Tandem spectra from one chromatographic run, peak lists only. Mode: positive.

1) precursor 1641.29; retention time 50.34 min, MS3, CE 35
589.481	49
927.779	46
992.693	108
1114.010	40
1412.108	86
1495.930	32
1521.084	41
1533.489	42
1567.463	47
1568.319	50
1605.580	68
1610.927	41
1618.245	59
1619.006	33
1627.080	999

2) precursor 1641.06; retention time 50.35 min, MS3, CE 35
512.656	49
927.515	120
971.450	70
992.856	103
1038.538	95
1279.229	71
1295.508	54
1459.067	55
1524.874	53
1556.040	51
1559.805	63
1567.506	142
1583.484	61
1597.268	62
1610.206	88
1618.885	139
1623.976	60
1627.010	999

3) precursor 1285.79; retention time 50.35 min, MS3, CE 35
661.727	154
890.560	152
896.691	292
949.109	201
981.519	289
988.791	225
989.424	145
1010.758	365
1026.219	709
1098.473	210
1099.129	180
1131.164	506
1154.781	196
1173.588	206
1179.240	189
1204.070	999
1214.691	384
1226.708	462

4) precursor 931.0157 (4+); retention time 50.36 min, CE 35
857.464	133
876.600	161
901.866	999
994.094	120
1066.761	101
1094.491	353
1131.276	128
1164.450	546
1202.182	148
1229.050	78
1285.923	134
1314.326	123
1963.075	142
1964.156	78
1984.322	136
1991.099	112
1992.278	106
1996.280	71

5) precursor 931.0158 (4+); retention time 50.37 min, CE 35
901.838	558
1094.479	213
1164.504	388
1909.610	232
1924.375	380
1932.961	156
1943.225	347
1952.852	245
1974.639	240
1977.487	376
1978.747	223
1979.923	245
1984.732	349
1988.191	230
1992.469	591
1995.241	999
1996.387	478
1998.949	519

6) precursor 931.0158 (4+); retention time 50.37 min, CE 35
857.689	81
859.560	48
864.562	71
876.664	110
901.973	999
994.092	165
1002.911	80
1066.871	87
1094.629	270
1131.313	126
1151.813	46
1164.612	579
1202.353	89
1229.399	168
1285.864	145
1314.493	169
1982.844	46
1993.741	49

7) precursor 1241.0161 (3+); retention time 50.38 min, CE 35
898.676	192
1094.651	285
1131.277	999
1151.823	450
1164.480	495
1184.529	180
1202.211	590
1285.866	973
1314.427	519
1412.486	646
1460.934	427
1490.365	304
1491.083	488
1519.273	206
1640.925	452
1641.564	819
1984.429	190
1992.381	343

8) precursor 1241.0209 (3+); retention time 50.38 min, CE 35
1066.722	300
1094.773	205
1131.268	999
1151.778	569
1164.487	498
1184.424	314
1202.141	692
1264.852	210
1285.727	916
1314.383	561
1412.396	580
1460.919	497
1490.622	638
1641.047	848
1974.170	247
1981.914	522
1985.145	243
1999.337	860

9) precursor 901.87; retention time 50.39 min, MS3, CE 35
461.720	232
475.563	158
517.935	272
626.630	198
654.531	249
672.378	204
722.758	303
734.203	167
789.783	258
814.325	301
819.845	342
823.935	206
833.791	325
845.220	443
859.413	573
864.717	434
876.303	999
882.543	627

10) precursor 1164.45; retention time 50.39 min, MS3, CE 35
544.867	497
563.290	394
642.547	405
668.557	165
701.065	108
707.035	257
756.265	177
765.502	283
867.696	165
981.610	671
992.776	315
1023.632	982
1038.791	700
1067.433	688
1092.683	233
1102.746	241
1131.050	133
1144.556	999

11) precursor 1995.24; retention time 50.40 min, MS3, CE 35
1746.449	191
1850.912	119
1854.653	109
1909.397	141
1916.370	153
1918.046	307
1924.365	164
1929.405	245
1932.045	316
1955.925	227
1961.166	113
1964.721	185
1972.592	300
1973.416	825
1978.648	437
1982.511	999
1989.113	569
1991.005	271

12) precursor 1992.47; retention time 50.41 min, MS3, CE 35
1877.403	99
1882.774	96
1886.352	517
1903.735	143
1914.258	69
1952.891	61
1955.264	85
1957.790	177
1966.413	109
1967.613	148
1969.083	170
1970.758	393
1973.964	157
1977.156	61
1978.772	999
1979.842	61
1980.750	67
1989.229	60

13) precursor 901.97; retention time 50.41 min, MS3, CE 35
410.298	144
529.937	81
625.316	95
639.624	63
698.731	82
723.569	150
736.807	68
758.852	133
801.145	138
807.895	182
819.859	252
825.911	97
845.602	332
857.624	243
864.481	463
873.591	537
875.447	115
882.738	999

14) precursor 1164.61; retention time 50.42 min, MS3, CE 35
836.141	608
846.932	236
894.548	606
923.063	308
992.799	449
1029.015	242
1029.937	311
1039.948	197
1045.937	905
1078.760	242
1091.527	190
1094.298	496
1104.530	490
1122.479	470
1126.824	210
1130.960	999
1131.769	960
1144.730	234

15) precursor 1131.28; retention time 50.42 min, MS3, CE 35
338.973	356
421.445	350
757.693	537
888.611	398
927.059	582
986.164	482
1002.437	639
1010.615	458
1031.288	678
1037.099	502
1046.289	604
1049.537	580
1057.894	999
1074.796	587
1081.687	640
1108.122	788
1109.205	406
1117.264	749

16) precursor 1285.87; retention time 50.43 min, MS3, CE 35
719.115	304
757.614	481
871.453	303
950.075	470
981.527	999
1056.378	316
1074.646	490
1098.909	846
1139.206	666
1140.414	307
1186.211	386
1186.956	291
1189.651	314
1191.013	333
1226.852	390
1228.826	407
1243.508	409
1245.732	303

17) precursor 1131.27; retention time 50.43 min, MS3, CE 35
628.539	196
631.319	246
783.525	337
791.539	172
871.906	311
888.358	999
907.157	687
919.873	658
952.818	320
964.346	243
1002.234	234
1010.558	306
1057.559	208
1064.532	329
1074.533	565
1081.588	907
1098.985	478
1108.805	931

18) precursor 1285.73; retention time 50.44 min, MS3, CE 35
514.530	383
627.946	299
762.025	318
789.519	405
804.009	999
876.664	680
927.905	543
966.810	501
982.330	370
1026.985	532
1070.648	658
1073.066	369
1073.689	973
1076.853	508
1221.876	550
1250.734	525
1263.305	437
1271.603	655

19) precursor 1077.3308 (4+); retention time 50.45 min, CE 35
1885.081	385
1917.355	284
1940.252	999
1941.929	176
1946.645	181
1954.956	129
1960.073	279
1963.709	121
1971.389	580
1980.313	136
1982.525	183
1985.596	441
1987.834	252
1988.682	146
1991.349	566
1992.547	362
1998.524	440
1999.964	258

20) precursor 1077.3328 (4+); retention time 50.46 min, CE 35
1795.851	52
1863.325	37
1876.549	39
1895.132	50
1914.167	153
1929.961	40
1931.811	115
1935.042	55
1952.043	93
1963.061	159
1966.709	83
1980.132	45
1985.393	999
1989.599	41
1990.764	77
1995.015	36
1996.145	290
1999.735	359

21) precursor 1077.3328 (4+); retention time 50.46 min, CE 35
1823.977	138
1898.331	270
1913.865	360
1922.529	789
1927.802	672
1937.542	999
1940.430	256
1952.595	611
1953.207	136
1953.880	324
1960.135	580
1972.682	472
1973.345	143
1986.585	729
1989.557	462
1995.165	768
1997.456	195
1999.702	178

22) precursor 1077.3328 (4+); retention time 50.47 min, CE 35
1051.454	128
1148.285	143
1770.814	176
1911.171	273
1933.100	243
1940.483	123
1945.681	107
1952.662	172
1956.434	123
1958.829	204
1970.249	123
1971.474	554
1973.805	325
1977.738	118
1981.952	999
1990.744	351
1992.555	98
1999.106	177

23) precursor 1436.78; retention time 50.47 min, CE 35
811.306	139
1185.713	104
1239.179	180
1282.819	175
1283.504	77
1300.813	999
1314.488	156
1322.711	218
1338.093	221
1341.962	270
1349.833	260
1398.731	230
1399.938	304
1401.285	165
1407.843	162
1413.110	302
1417.814	340
1419.118	285

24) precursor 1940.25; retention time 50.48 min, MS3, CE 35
1682.146	130
1801.815	119
1859.462	185
1864.032	97
1879.099	115
1884.863	242
1895.381	231
1903.978	367
1905.571	999
1907.278	107
1915.876	213
1919.266	103
1920.096	245
1923.227	146
1927.900	98
1933.523	114
1937.682	347
1938.496	734

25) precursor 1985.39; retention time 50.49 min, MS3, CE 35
1888.970	280
1893.053	297
1909.504	212
1914.142	999
1917.415	269
1926.968	311
1930.426	207
1939.651	237
1953.951	434
1957.489	286
1959.896	326
1961.435	231
1970.524	356
1973.476	673
1974.716	643
1976.343	481
1977.694	536
1978.648	212

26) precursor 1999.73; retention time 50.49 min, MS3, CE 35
1843.978	122
1927.932	467
1935.501	340
1949.101	120
1959.097	480
1962.639	237
1963.432	159
1971.668	150
1972.412	999
1976.761	264
1979.340	197
1980.683	396
1982.151	362
1984.498	142
1985.165	444
1986.562	137
1987.886	118
1991.084	262

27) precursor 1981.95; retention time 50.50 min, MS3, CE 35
1863.331	116
1875.406	111
1882.829	113
1883.592	196
1902.672	104
1910.624	139
1912.196	172
1932.774	93
1933.486	216
1938.445	516
1940.063	87
1941.867	915
1953.910	180
1960.291	356
1967.167	163
1974.914	129
1979.127	149
1980.143	999

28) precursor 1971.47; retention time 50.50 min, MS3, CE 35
1842.201	187
1855.916	101
1861.220	101
1875.012	417
1883.777	99
1920.467	297
1926.997	108
1932.271	512
1943.838	113
1952.178	317
1958.362	394
1959.367	84
1960.129	171
1962.339	201
1965.806	143
1968.314	999
1968.993	87
1969.611	84

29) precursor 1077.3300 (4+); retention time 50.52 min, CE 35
1884.474	92
1885.194	999
1913.215	147
1917.867	97
1928.130	86
1946.800	106
1951.783	160
1953.853	266
1960.298	253
1963.801	375
1976.346	182
1977.084	967
1979.782	172
1982.419	235
1987.594	111
1994.083	173
1996.495	142
1998.788	158

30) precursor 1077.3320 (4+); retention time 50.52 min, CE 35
1867.085	70
1883.247	249
1894.504	141
1912.415	390
1915.239	164
1916.066	250
1938.126	355
1958.179	64
1965.730	105
1967.405	220
1976.118	564
1978.376	290
1983.236	146
1985.311	71
1992.395	147
1993.911	999
1996.559	69
1998.648	65

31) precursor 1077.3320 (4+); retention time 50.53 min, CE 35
1874.849	194
1893.747	189
1908.515	84
1910.064	110
1923.048	83
1942.691	94
1943.790	164
1958.175	129
1964.376	510
1966.593	122
1972.845	125
1979.990	999
1988.712	179
1989.500	162
1993.415	226
1997.433	268
1998.157	430
1999.217	250

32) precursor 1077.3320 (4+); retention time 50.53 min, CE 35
1003.310	212
1051.587	138
1848.102	155
1898.050	218
1903.825	314
1946.781	512
1954.672	213
1961.607	498
1964.195	999
1966.920	131
1975.366	241
1980.578	349
1985.490	167
1986.447	469
1990.527	342
1992.514	393
1995.492	884
1999.060	160

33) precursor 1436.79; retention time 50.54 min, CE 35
861.603	252
906.611	100
987.993	99
1039.841	95
1133.612	163
1205.873	285
1239.920	100
1241.038	82
1300.621	999
1307.106	172
1349.638	144
1356.247	430
1362.297	103
1395.278	766
1399.677	343
1401.052	149
1409.163	139
1421.975	180

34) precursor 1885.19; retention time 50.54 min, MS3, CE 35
526.713	98
1575.215	112
1754.245	84
1766.886	180
1773.194	167
1810.818	85
1821.920	817
1826.725	75
1829.143	261
1839.260	999
1842.640	163
1846.042	139
1852.527	117
1853.153	92
1862.570	89
1873.272	181
1879.444	150
1880.854	78

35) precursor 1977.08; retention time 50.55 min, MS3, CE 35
1920.917	659
1924.028	400
1928.224	851
1933.596	246
1946.448	219
1947.622	715
1950.245	403
1951.363	282
1952.055	174
1957.430	326
1958.095	291
1959.290	342
1962.934	415
1963.749	999
1964.498	141
1969.098	808
1972.622	332
1973.327	129

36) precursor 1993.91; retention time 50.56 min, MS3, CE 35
1844.396	702
1923.018	195
1943.201	719
1950.208	144
1953.582	216
1955.098	126
1958.209	429
1962.070	183
1963.143	477
1963.958	289
1964.654	194
1968.078	132
1970.878	221
1975.732	278
1983.206	999
1985.654	471
1990.832	136
1991.900	229

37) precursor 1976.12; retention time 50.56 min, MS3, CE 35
1821.807	99
1861.251	132
1889.712	91
1920.136	80
1926.307	350
1931.368	142
1934.936	284
1943.093	76
1949.927	112
1953.351	141
1954.658	98
1957.762	80
1959.806	312
1967.416	169
1968.550	94
1969.181	114
1970.519	198
1973.724	999

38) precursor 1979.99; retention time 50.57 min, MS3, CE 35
1876.055	105
1881.279	194
1894.501	228
1901.834	106
1926.369	211
1929.338	233
1932.575	219
1935.433	526
1943.641	659
1945.018	185
1946.094	116
1950.186	336
1957.789	453
1962.061	136
1967.782	125
1968.970	213
1974.348	482
1975.927	999

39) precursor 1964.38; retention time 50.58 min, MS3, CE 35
1852.315	235
1882.214	78
1883.411	371
1885.116	180
1887.054	248
1888.592	73
1898.088	348
1905.284	999
1912.647	130
1918.496	102
1928.506	101
1936.927	97
1942.527	371
1947.756	123
1951.840	95
1952.847	153
1956.605	105
1959.427	161

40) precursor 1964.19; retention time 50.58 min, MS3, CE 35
1800.064	162
1836.685	235
1850.224	999
1873.576	138
1903.083	226
1905.203	120
1908.962	123
1932.411	608
1935.888	195
1944.322	484
1947.932	165
1952.603	170
1953.300	135
1954.393	537
1956.414	379
1957.475	122
1958.640	269
1961.425	120

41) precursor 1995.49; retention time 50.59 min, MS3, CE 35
1768.498	97
1863.736	40
1882.757	62
1909.895	46
1926.347	44
1953.637	202
1957.850	43
1963.268	57
1964.880	230
1966.995	999
1977.054	85
1978.281	81
1979.108	145
1980.304	55
1981.372	160
1989.232	114
1990.311	40
1991.428	612

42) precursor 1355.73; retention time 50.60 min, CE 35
817.796	526
913.724	917
920.606	471
1043.759	999
1057.588	825
1074.591	554
1115.291	955
1118.751	485
1225.627	703
1280.436	639
1289.559	850
1290.375	805
1291.455	511
1298.253	619
1306.658	722
1337.547	759
1338.639	558
1341.547	527

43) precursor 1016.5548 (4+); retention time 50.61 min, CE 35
1187.692	35
1872.230	65
1877.876	102
1895.833	98
1905.297	135
1917.269	45
1933.057	35
1961.263	64
1968.675	42
1973.746	56
1982.214	76
1983.327	35
1987.087	50
1994.913	98
1996.740	999
1997.449	49
1999.208	79
1999.985	42

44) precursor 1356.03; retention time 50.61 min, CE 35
692.440	352
817.582	324
881.795	265
979.640	393
988.688	361
1048.743	327
1057.554	999
1141.894	371
1153.299	380
1179.726	359
1266.367	325
1295.612	376
1299.055	749
1305.814	458
1324.933	480
1338.228	279
1339.781	779
1341.136	509

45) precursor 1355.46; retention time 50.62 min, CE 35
410.292	141
609.310	141
668.342	332
682.430	328
981.431	159
1030.267	280
1033.276	364
1057.642	356
1078.598	204
1123.806	152
1201.330	243
1205.684	713
1215.148	582
1236.158	203
1269.959	175
1327.841	135
1336.638	563
1337.616	999

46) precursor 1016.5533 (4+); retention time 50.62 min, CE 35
979.415	154
1256.726	55
1894.687	66
1949.924	53
1954.273	80
1971.410	171
1975.046	49
1980.975	73
1982.797	44
1983.517	51
1986.786	73
1987.870	107
1989.757	50
1991.356	999
1992.113	77
1993.018	62
1995.483	53
1999.339	56

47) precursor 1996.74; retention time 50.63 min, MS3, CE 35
1868.762	63
1887.111	76
1902.908	39
1906.079	37
1934.223	137
1942.845	74
1969.000	33
1974.504	107
1975.478	131
1977.613	103
1978.342	999
1979.885	128
1982.580	34
1986.061	151
1990.332	60

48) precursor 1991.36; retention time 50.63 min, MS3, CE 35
1841.907	109
1862.189	220
1894.414	195
1909.838	155
1912.149	298
1916.836	135
1918.797	686
1920.944	147
1924.668	236
1926.029	185
1946.006	805
1947.188	999
1959.199	780
1973.962	167
1976.147	288
1977.950	123
1982.360	162
1986.293	782

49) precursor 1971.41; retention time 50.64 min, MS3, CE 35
1910.167	645
1912.595	255
1914.018	523
1918.951	359
1921.572	999
1927.721	436
1929.314	246
1932.357	466
1937.087	130
1948.820	129
1950.235	216
1952.311	163
1954.355	321
1957.982	491
1960.744	138
1962.329	301
1963.156	468
1966.037	117

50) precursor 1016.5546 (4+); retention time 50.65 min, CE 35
1874.261	183
1891.935	172
1916.818	85
1923.558	136
1934.018	148
1937.853	156
1951.645	190
1965.244	133
1966.063	220
1972.719	297
1976.954	141
1981.247	130
1983.535	987
1986.994	579
1988.108	112
1988.886	999
1994.489	456
1995.473	609

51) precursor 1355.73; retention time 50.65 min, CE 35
620.256	253
881.889	185
937.432	288
1021.888	186
1059.262	170
1184.219	201
1190.814	258
1197.842	210
1217.576	154
1241.731	320
1249.416	263
1297.414	254
1323.944	273
1332.177	187
1337.118	999
1337.812	314
1338.799	182
1340.557	391

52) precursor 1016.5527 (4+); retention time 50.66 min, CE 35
1003.198	132
1920.797	211
1936.663	93
1937.584	108
1940.584	183
1946.501	272
1952.905	113
1953.599	372
1962.261	255
1973.469	117
1979.296	90
1980.294	154
1986.398	91
1987.426	115
1992.812	999
1993.874	130
1999.112	483
1999.826	130

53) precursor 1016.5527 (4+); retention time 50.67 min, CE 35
988.302	197
1196.977	188
1272.616	148
1829.281	166
1929.287	225
1952.013	318
1954.810	920
1963.232	719
1968.778	224
1969.689	597
1971.765	999
1973.666	161
1981.516	138
1987.519	624
1990.571	137
1991.408	172
1992.682	742
1996.769	594

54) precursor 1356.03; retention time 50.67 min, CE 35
1057.711	999
1058.651	408
1106.281	223
1149.168	295
1156.260	208
1206.520	165
1250.145	171
1269.367	166
1297.791	244
1299.781	427
1306.130	464
1322.645	181
1329.415	310
1333.353	279
1336.736	305
1337.525	553
1338.272	332
1339.739	650

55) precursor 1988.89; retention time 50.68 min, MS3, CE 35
1925.044	33
1929.260	71
1946.954	194
1955.896	34
1957.441	999
1963.363	92
1969.919	66
1981.846	50
1983.061	216
1985.212	41

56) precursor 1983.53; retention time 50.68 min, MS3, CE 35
1799.874	145
1804.442	166
1821.641	358
1852.846	149
1908.360	269
1915.395	175
1933.575	128
1935.000	134
1947.532	630
1951.998	393
1959.406	171
1961.032	415
1964.948	189
1966.199	999
1971.457	388
1973.787	662
1975.948	813
1979.087	589

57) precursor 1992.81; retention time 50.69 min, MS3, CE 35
1842.861	119
1882.659	138
1904.218	289
1916.650	62
1918.481	125
1933.298	97
1945.312	283
1960.493	201
1964.582	710
1965.770	72
1969.875	395
1972.389	90
1977.526	184
1979.338	65
1980.884	61
1981.712	358
1987.667	108
1988.945	999

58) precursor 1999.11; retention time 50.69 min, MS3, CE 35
1835.421	59
1900.350	89
1911.601	92
1920.944	290
1930.573	517
1932.746	70
1954.106	999
1958.873	58
1963.478	130
1964.189	56
1965.207	89
1968.686	293
1970.121	61
1971.514	158
1972.642	136
1985.086	118
1991.688	366
1997.247	65

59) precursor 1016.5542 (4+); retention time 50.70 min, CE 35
1864.295	88
1905.959	175
1920.119	112
1931.696	243
1939.672	92
1941.051	124
1958.118	181
1967.413	64
1974.264	370
1979.595	356
1980.429	67
1981.218	60
1983.662	98
1986.724	197
1988.482	122
1990.472	59
1994.861	102
1998.695	999

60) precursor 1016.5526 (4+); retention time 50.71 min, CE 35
1834.219	193
1881.574	378
1892.255	306
1918.127	204
1937.198	373
1956.010	323
1957.256	588
1966.597	167
1967.888	137
1970.388	348
1974.709	300
1980.583	157
1982.213	384
1984.500	291
1988.572	999
1990.623	729
1991.713	165
1993.393	553

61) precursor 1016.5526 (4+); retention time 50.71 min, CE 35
979.545	276
988.267	243
1858.131	288
1931.056	302
1947.347	206
1948.277	385
1956.767	300
1963.444	228
1966.343	251
1968.289	374
1969.048	836
1981.137	464
1984.003	316
1992.162	284
1994.487	287
1995.882	999
1996.735	447
1999.640	760

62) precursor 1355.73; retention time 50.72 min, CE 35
880.432	537
979.777	231
988.500	775
1028.072	367
1057.644	857
1058.577	805
1101.790	263
1128.502	250
1156.505	453
1186.130	227
1196.026	201
1206.511	246
1229.730	248
1280.229	321
1297.036	373
1299.424	999
1321.578	774
1338.022	901

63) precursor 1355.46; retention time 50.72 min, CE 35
398.193	376
583.382	375
621.679	301
937.788	335
953.771	362
1033.415	376
1057.784	625
1128.504	505
1155.494	457
1158.023	380
1205.812	430
1215.825	346
1240.519	440
1289.346	362
1302.912	652
1320.155	342
1337.058	999
1338.779	377

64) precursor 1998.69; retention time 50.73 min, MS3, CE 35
1769.972	90
1908.290	103
1936.176	107
1953.433	142
1955.569	277
1960.138	63
1966.905	535
1971.896	306
1974.542	77
1976.768	250
1981.669	322
1982.668	64
1983.867	214
1985.123	121
1988.116	999
1991.824	433
1993.500	105
1994.622	68

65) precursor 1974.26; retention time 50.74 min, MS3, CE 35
1888.667	43
1918.589	41
1941.252	45
1971.205	999

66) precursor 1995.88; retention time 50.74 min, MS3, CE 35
1848.116	72
1874.282	33
1880.159	51
1904.478	120
1929.279	78
1937.109	999
1943.943	66
1950.727	34
1959.870	146
1962.466	35
1968.222	97
1969.105	187
1971.718	44
1972.624	254
1973.787	62
1977.358	702
1981.739	152
1994.001	144

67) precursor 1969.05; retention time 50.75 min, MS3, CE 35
1872.115	67
1900.265	999
1907.225	127
1920.040	94
1923.463	67
1929.617	139
1932.669	567
1933.975	147
1935.590	139
1939.638	129
1942.642	210
1948.377	70
1953.457	87
1955.338	87
1961.492	93
1962.273	118
1966.440	58
1967.145	128

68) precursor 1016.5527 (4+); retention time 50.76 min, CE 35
998.637	37
1858.597	65
1894.187	65
1913.442	117
1927.678	56
1953.407	36
1954.215	41
1961.089	110
1968.673	56
1970.383	74
1972.029	50
1981.277	337
1982.932	999
1988.615	37
1995.652	213
1996.473	157
1997.253	35

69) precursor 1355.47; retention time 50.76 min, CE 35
880.552	455
909.913	131
979.693	361
996.611	102
1057.585	169
1088.901	163
1092.920	145
1140.823	416
1178.365	253
1189.349	261
1195.720	145
1197.218	270
1224.694	142
1273.116	132
1298.765	165
1336.686	459
1337.430	250
1339.438	999

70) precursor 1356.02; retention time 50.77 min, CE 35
881.697	187
936.179	232
979.443	306
988.215	423
1035.640	295
1039.472	159
1057.541	999
1058.680	355
1157.722	198
1191.095	300
1272.878	178
1290.083	168
1299.663	192
1303.443	480
1305.674	719
1333.085	559
1337.325	211
1338.432	281

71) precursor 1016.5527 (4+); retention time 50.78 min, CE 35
970.203	347
979.649	999
988.479	320
989.306	101
1002.982	221
1003.758	104
1057.464	135
1197.352	118
1504.608	194
1903.407	271
1941.418	225
1946.169	120
1967.960	125
1974.236	139
1987.597	120
1991.266	227
1993.150	201
1996.148	447

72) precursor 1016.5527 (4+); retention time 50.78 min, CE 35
1875.264	392
1905.248	398
1912.391	118
1933.118	702
1936.913	136
1948.545	91
1955.493	93
1966.927	96
1973.027	972
1976.157	916
1978.697	322
1979.990	102
1980.809	126
1982.464	999
1984.224	324
1985.635	635
1988.853	173
1993.180	230

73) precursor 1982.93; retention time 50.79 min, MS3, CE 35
1886.188	81
1895.090	46
1896.015	42
1905.641	970
1908.306	103
1910.244	38
1932.857	69
1941.917	56
1945.521	89
1950.829	126
1954.945	39
1958.396	38
1967.184	145
1967.873	999
1969.423	42
1972.080	134
1977.755	766
1980.362	98

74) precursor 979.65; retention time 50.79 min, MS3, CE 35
927.633	999

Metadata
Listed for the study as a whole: food metagenome, blank sample
MS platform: LTQ-FT (Thermo Fisher Scientific)
This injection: organism: food metagenome; food: Yogurt
Project: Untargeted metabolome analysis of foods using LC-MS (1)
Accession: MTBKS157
